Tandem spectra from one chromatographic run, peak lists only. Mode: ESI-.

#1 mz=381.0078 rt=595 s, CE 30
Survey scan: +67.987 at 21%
{"peaks": [[174.9910,12.9],[217.0018,100.0],[217.0393,8.0]]}

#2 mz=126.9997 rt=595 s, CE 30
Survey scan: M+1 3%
{"peaks": [[101.5396,100.0],[113.7578,91.4]]}

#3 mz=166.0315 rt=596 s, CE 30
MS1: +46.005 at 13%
{"peaks": [[73.9447,74.2],[89.8630,69.9],[148.0209,100.0],[166.0311,78.5]]}

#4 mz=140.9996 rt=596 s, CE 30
{"peaks": [[106.2071,90.0],[116.9037,100.0]]}

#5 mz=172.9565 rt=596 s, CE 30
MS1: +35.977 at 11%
{"peaks": [[154.9459,100.0],[172.9565,20.8]]}

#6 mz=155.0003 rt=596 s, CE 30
{"peaks": [[72.9915,100.0],[73.0283,10.3]]}

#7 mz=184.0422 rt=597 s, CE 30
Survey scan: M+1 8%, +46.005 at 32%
{"peaks": [[76.9685,4.8],[94.9789,3.3],[166.0316,10.4],[182.0269,1.2],[184.0422,100.0]]}

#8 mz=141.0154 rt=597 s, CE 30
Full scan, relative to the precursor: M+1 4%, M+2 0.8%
{"peaks": [[75.1295,89.3],[100.8463,100.0],[116.0315,88.3]]}

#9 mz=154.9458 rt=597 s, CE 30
{"peaks": [[72.9916,17.5],[73.0280,1.3],[136.9344,1.1],[139.0701,1.0],[154.9459,100.0]]}

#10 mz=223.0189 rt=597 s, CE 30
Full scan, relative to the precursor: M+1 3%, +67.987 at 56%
{"peaks": [[99.0048,3.8],[141.0154,100.0],[141.0511,3.7]]}

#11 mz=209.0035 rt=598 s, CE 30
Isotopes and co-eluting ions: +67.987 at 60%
{"peaks": [[76.9686,3.1],[80.0649,3.0],[84.9892,4.1],[126.9997,100.0],[141.0154,25.1],[155.1315,3.0],[166.9827,4.2],[191.0546,4.1],[199.9886,8.9]]}

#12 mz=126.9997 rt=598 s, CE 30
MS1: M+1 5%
{"peaks": [[80.5303,100.0],[82.9122,94.7]]}

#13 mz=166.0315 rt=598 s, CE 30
{"peaks": [[147.1886,97.9],[148.0213,100.0]]}

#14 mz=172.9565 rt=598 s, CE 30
{"peaks": [[154.9458,100.0],[172.9565,21.1]]}

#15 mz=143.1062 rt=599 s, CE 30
{"peaks": [[85.9637,16.5],[143.1062,100.0]]}

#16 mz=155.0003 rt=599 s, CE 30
{"peaks": [[70.9903,6.3],[72.9915,100.0],[73.0278,12.2],[78.0597,5.9],[79.9561,6.9],[94.9789,9.3]]}

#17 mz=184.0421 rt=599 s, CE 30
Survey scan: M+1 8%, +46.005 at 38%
{"peaks": [[76.9687,7.0],[76.9728,1.1],[94.9790,4.6],[166.0313,10.0],[182.0264,1.5],[184.0422,100.0]]}

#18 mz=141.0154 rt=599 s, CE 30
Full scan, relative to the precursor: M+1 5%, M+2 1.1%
{"peaks": [[117.1824,100.0]]}

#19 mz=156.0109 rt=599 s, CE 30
{"peaks": [[78.9718,1.4],[79.9795,1.9],[92.0490,45.7],[156.0110,100.0]]}

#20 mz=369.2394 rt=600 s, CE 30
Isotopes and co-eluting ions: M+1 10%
{"peaks": [[72.9624,20.5],[86.7133,15.0],[89.5774,15.3],[150.2482,17.6],[168.2442,16.1],[168.6029,19.7],[197.2735,100.0],[264.4274,14.6],[288.8676,18.2],[304.2034,21.8]]}

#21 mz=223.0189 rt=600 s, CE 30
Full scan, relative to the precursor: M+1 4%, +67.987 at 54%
{"peaks": [[99.0047,5.1],[141.0154,100.0],[141.0515,3.1]]}

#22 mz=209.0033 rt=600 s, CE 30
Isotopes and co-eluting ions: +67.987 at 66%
{"peaks": [[76.9685,3.2],[84.9887,3.2],[99.0052,3.9],[126.9997,100.0],[141.0150,22.9],[166.9828,10.4],[191.0556,4.3],[197.9514,11.8]]}

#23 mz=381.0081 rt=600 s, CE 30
{"peaks": [[174.9908,16.7],[217.0018,100.0],[217.0375,5.7]]}

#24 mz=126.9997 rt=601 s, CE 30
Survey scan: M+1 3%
{"peaks": [[95.0707,100.0]]}

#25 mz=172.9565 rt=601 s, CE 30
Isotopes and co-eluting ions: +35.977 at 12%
{"peaks": [[154.9458,100.0],[172.9565,19.9]]}

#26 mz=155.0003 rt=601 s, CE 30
{"peaks": [[72.9915,100.0],[73.0277,10.5],[121.9817,6.0]]}

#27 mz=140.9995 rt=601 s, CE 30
{"peaks": [[70.0096,100.0],[77.1300,94.6],[85.7696,93.2],[92.4245,92.0],[105.2302,86.9]]}

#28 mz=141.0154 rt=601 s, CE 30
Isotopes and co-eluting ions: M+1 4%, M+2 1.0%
{"peaks": [[74.8814,77.7],[77.0525,84.0],[82.0881,100.0],[84.8760,78.0],[93.1017,74.7],[112.1330,85.7],[115.1166,71.8],[122.0443,88.4],[125.1339,74.6],[135.0465,82.2],[135.9670,81.4]]}

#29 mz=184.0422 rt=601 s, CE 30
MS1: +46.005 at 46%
{"peaks": [[76.9685,6.1],[89.9511,0.9],[94.9790,4.1],[98.9055,0.9],[156.8749,1.0],[166.0316,11.5],[182.0266,1.6],[184.0421,100.0]]}

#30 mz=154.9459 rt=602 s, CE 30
{"peaks": [[72.9916,18.3],[73.0279,2.6],[147.0976,1.4],[154.9459,100.0]]}

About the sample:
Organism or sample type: Homo sapiens
MS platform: Thermo Q Exactive Plus Orbitrap
Study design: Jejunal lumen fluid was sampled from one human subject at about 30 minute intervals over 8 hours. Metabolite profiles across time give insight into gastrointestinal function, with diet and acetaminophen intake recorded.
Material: jejunum lumen supernatant
Time: time point 14
Method: CSH, negative mode
Sample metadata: factor: Time point 14
Data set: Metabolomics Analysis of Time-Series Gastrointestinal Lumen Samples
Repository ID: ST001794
